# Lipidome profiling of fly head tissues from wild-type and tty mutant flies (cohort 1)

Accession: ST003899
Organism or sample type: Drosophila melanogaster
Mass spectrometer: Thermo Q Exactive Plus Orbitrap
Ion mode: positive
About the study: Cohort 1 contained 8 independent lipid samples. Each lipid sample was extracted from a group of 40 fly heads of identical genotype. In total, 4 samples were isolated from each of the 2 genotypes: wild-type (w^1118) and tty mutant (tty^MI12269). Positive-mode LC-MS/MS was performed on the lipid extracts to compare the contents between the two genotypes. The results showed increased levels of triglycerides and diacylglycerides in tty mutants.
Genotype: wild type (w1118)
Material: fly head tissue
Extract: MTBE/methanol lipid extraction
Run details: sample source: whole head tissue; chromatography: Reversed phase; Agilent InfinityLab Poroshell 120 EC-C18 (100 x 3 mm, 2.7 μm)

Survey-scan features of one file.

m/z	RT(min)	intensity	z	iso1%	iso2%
830.723	15.87	1.3e6	-	-	-
797.663	15.87	1.2e6	-	-	-
823.678	15.87	7.1e5	1	61	-
377.320	15.90	6.1e5	1	41	-
831.727	15.90	5.9e5	-	-	-
806.723	15.91	1.9e7	1	54	16
844.739	15.91	1.7e7	1	62	-
928.833	15.91	6.8e5	-	-	-
871.758	15.94	1.4e6	-	-	-
773.664	15.94	7.1e5	-	-	-
768.707	15.94	8.1e7	1	51	14
852.802	15.95	8.1e6	-	-	-
838.786	15.96	5.8e6	1	58	20
870.754	15.96	2.1e6	-	-	-
832.739	15.98	4.4e6	1	66	-
880.718	15.98	2.1e6	1	69	24
523.472	15.98	1.3e6	1	46	-
794.723	15.99	3.0e8	1	55	16
864.801	15.99	1.9e7	1	58	19
880.824	15.99	5.6e6	-	-	-
853.805	15.99	5.0e6	1	34	-
799.678	15.99	2.3e6	1	55	-
798.734	15.99	1.5e6	1	13	-
797.732	16.02	8.7e6	-	-	-
881.826	16.02	1.2e6	-	-	-
878.817	16.03	2.6e7	1	63	-
549.488	16.03	1.9e6	1	39	8
867.810	16.03	7.7e5	-	-	-
891.820	16.09	5.7e6	-	-	-
820.739	16.12	1.8e8	1	57	-
890.817	16.12	8.1e6	-	-	-
782.724	16.12	6.2e6	1	51	15
825.693	16.12	1.5e6	1	59	21
846.754	16.13	6.4e7	1	59	-
808.739	16.13	2.7e7	-	-	-
904.833	16.13	1.1e7	1	65	-
367.336	16.13	5.3e6	1	35	5
810.745	16.13	4.3e6	1	16	-
930.848	16.13	3.2e6	1	66	-
916.833	16.13	2.3e6	-	-	-
809.743	16.17	1.5e7	-	-	-
917.836	16.17	1.8e6	-	-	-
834.754	16.18	1.9e7	1	59	-
379.336	16.18	7.6e6	1	30	-
462.343	16.18	2.7e6	-	-	-
858.754	16.18	1.3e6	1	58	-
851.709	16.18	6.5e5	1	65	24
872.770	16.19	1.4e7	1	61	-
579.514	16.19	6.2e5	-	-	-
899.790	16.21	8.3e5	-	-	-
377.320	16.22	8.0e5	-	-	-
898.786	16.25	1.2e6	-	-	-
867.821	16.25	8.4e5	1	42	-
797.743	16.25	1.1e7	1	31	6
829.798	16.27	5.8e6	1	55	17
827.710	16.27	2.2e6	1	53	19
822.755	16.28	2.1e8	1	57	17
881.837	16.28	1.2e6	1	34	10
895.842	16.28	5.9e5	-	-	-
892.833	16.29	1.2e7	1	62	-
906.848	16.32	1.8e7	1	62	23
894.839	16.32	2.4e6	-	-	-
577.519	16.32	7.1e5	-	-	-
848.770	16.35	1.3e8	-	-	-
932.864	16.35	8.1e6	1	65	20
918.849	16.35	6.4e6	1	64	-
849.773	16.38	8.1e7	-	-	-
851.779	16.38	5.1e6	1	14	-
860.770	16.38	4.8e6	-	-	-
861.773	16.40	2.8e6	-	-	-
811.759	16.40	1.6e6	1	27	-
959.883	16.40	8.9e5	-	-	-
854.728	16.40	8.7e5	-	-	-
945.868	16.41	9.3e5	-	-	-
839.779	16.43	9.4e5	1	14	-
874.786	16.45	3.4e7	1	62	-
836.770	16.45	2.3e7	1	54	17
901.805	16.45	2.4e6	-	-	-
944.864	16.45	1.4e6	-	-	-
853.725	16.45	1.4e6	-	-	-
958.880	16.45	1.4e6	-	-	-
862.786	16.48	1.2e7	1	59	-
900.802	16.48	3.7e6	-	-	-
780.744	16.48	1.4e6	-	-	-
886.786	16.48	1.1e6	1	67	-
781.748	16.51	7.4e5	-	-	-
367.336	16.51	1.8e7	1	31	5
621.561	16.51	1.6e6	1	44	-
806.760	16.52	1.5e6	1	63	-
638.587	16.54	1.7e6	1	52	-
607.545	16.54	5.9e5	1	48	-
381.343	16.55	7.7e5	1	14	-
633.561	16.56	8.6e5	-	-	-
379.336	16.58	1.8e7	1	31	-
825.775	16.58	4.9e6	1	33	6
650.587	16.58	3.8e6	1	50	-
921.868	16.58	2.9e6	-	-	-
855.741	16.58	1.9e6	1	52	19
832.776	16.58	7.2e5	1	57	-
920.864	16.61	4.3e6	-	-	-
922.870	16.61	8.6e5	-	-	-
664.603	16.61	7.7e5	-	-	-
850.786	16.62	9.2e7	1	59	19
934.880	16.62	4.6e6	1	69	23
577.519	16.62	6.6e5	-	-	-
383.367	16.64	6.5e5	-	-	-
878.808	16.64	1.2e7	-	-	-
962.903	16.64	6.1e5	-	-	-
946.880	16.66	2.4e6	1	71	-
676.603	16.66	1.5e6	-	-	-
876.801	16.67	5.9e7	1	62	-
960.896	16.67	2.6e6	1	66	-
879.813	16.67	2.5e6	-	-	-
377.320	16.67	1.7e6	-	-	-
882.760	16.68	7.1e5	-	-	-
382.355	16.69	3.7e6	-	-	-
677.606	16.69	8.1e5	-	-	-
888.801	16.70	2.8e6	-	-	-
653.606	16.70	8.7e5	-	-	-
635.576	16.72	1.6e6	1	46	12
381.352	16.73	1.2e7	-	-	-
902.817	16.73	5.1e6	1	64	-
652.603	16.73	1.7e6	-	-	-
889.805	16.73	1.5e6	-	-	-
881.757	16.73	1.2e6	-	-	-
449.331	16.73	7.5e5	-	-	-
839.790	16.77	8.2e5	-	-	-
864.802	16.77	1.0e7	1	59	19
397.383	16.77	1.4e6	-	-	-
448.327	16.78	2.8e6	-	-	-
890.817	16.82	4.4e6	1	63	-
808.776	16.82	4.3e6	1	52	18
834.791	16.84	4.1e6	-	-	-
836.799	16.84	6.9e5	1	18	-
835.795	16.87	2.5e6	-	-	-
395.367	16.87	1.1e6	-	-	-
916.833	16.89	6.9e5	-	-	-
367.336	16.90	4.8e7	1	30	4
666.619	16.90	1.2e7	1	47	11
649.592	16.90	5.3e6	1	50	12
853.806	16.90	1.8e6	1	31	7
860.807	16.90	1.8e6	1	55	16
671.574	16.90	1.4e6	1	52	13
878.817	16.96	2.0e7	1	59	19
381.343	16.96	2.0e6	-	-	-
680.624	16.96	1.8e6	1	13	-
963.915	16.96	6.2e5	1	34	-
949.899	16.96	5.9e5	-	-	-
379.336	16.99	5.0e7	1	32	-
678.619	16.99	1.8e7	1	51	-
904.833	16.99	6.1e6	1	65	-
661.592	16.99	3.0e6	1	52	-
683.574	16.99	1.1e6	-	-	-
948.896	16.99	9.3e5	-	-	-
962.912	16.99	8.3e5	-	-	-
883.773	16.99	7.8e5	1	63	-
684.577	17.02	6.0e5	-	-	-
383.367	17.07	2.1e6	1	31	5
930.849	17.08	7.2e5	1	70	-
892.833	17.12	2.2e6	1	60	20
381.351	17.13	3.2e7	1	30	4
680.634	17.13	8.8e6	1	53	13
663.608	17.13	4.6e6	1	48	13
685.590	17.15	1.4e6	-	-	-
836.807	17.15	3.4e6	1	64	19
397.383	17.19	3.7e6	1	30	-
668.635	17.19	7.8e5	1	52	14
686.593	17.19	7.7e5	-	-	-
918.849	17.20	1.6e6	1	60	-
862.822	17.21	2.9e6	1	60	-
880.834	17.28	1.1e6	1	58	-
675.678	17.29	2.3e7	1	49	-
370.355	17.29	1.5e7	1	14	-
674.672	17.29	1.5e6	-	-	-
391.284	17.29	8.6e5	-	-	-
888.838	17.29	7.4e5	1	70	-
677.685	17.32	2.8e6	1	16	-
369.352	17.33	5.2e7	-	-	-
694.650	17.33	1.6e6	-	-	-
906.849	17.34	4.6e6	1	63	19
395.367	17.34	2.9e6	1	30	4
695.653	17.35	7.6e5	1	26	-
703.709	17.36	7.6e5	1	56	13
932.864	17.37	2.0e6	1	66	24
371.316	17.40	7.7e5	-	-	-
958.880	17.44	6.0e5	1	77	-
682.650	17.52	2.8e6	1	53	13
687.605	17.52	7.4e5	1	50	13
920.865	17.52	5.8e5	1	71	23
383.367	17.53	8.2e6	1	32	-
665.624	17.53	8.7e5	1	40	-
864.838	17.59	2.5e6	1	63	19
947.884	17.59	5.8e5	1	31	-
890.854	17.61	1.4e6	-	-	-
946.880	17.61	8.3e5	-	-	-
1127.063	17.61	6.4e5	1	83	40
891.857	17.64	8.6e5	1	33	-
397.383	17.65	1.1e7	1	32	5
696.666	17.65	4.5e6	1	51	-
419.316	17.65	5.8e5	-	-	-
698.672	17.67	6.2e5	1	17	-
701.621	17.69	8.0e5	-	-	-
934.881	17.76	1.0e6	1	70	24
960.896	17.80	9.2e5	1	69	-
986.912	17.80	6.6e5	1	67	27
892.870	18.03	1.4e6	1	64	21
918.886	18.05	6.5e5	-	-	-
338.342	18.09	6.1e5	-	-	-
1196.129	18.16	1.0e6	-	-	-
1195.126	18.20	1.2e6	-	-	-
383.204	20.35	1.2e6	-	-	-
344.985	22.31	1.4e6	1	8	2
420.971	22.41	1.2e6	-	-	-
322.990	22.47	6.3e5	1	5	14
338.968	22.54	3.0e6	1	9	-
496.957	22.54	1.2e6	1	12	-
301.045	22.59	7.7e5	-	-	-
398.977	22.64	5.8e5	-	-	-
317.022	22.66	1.6e6	1	10	8
572.944	22.67	9.9e5	-	-	-
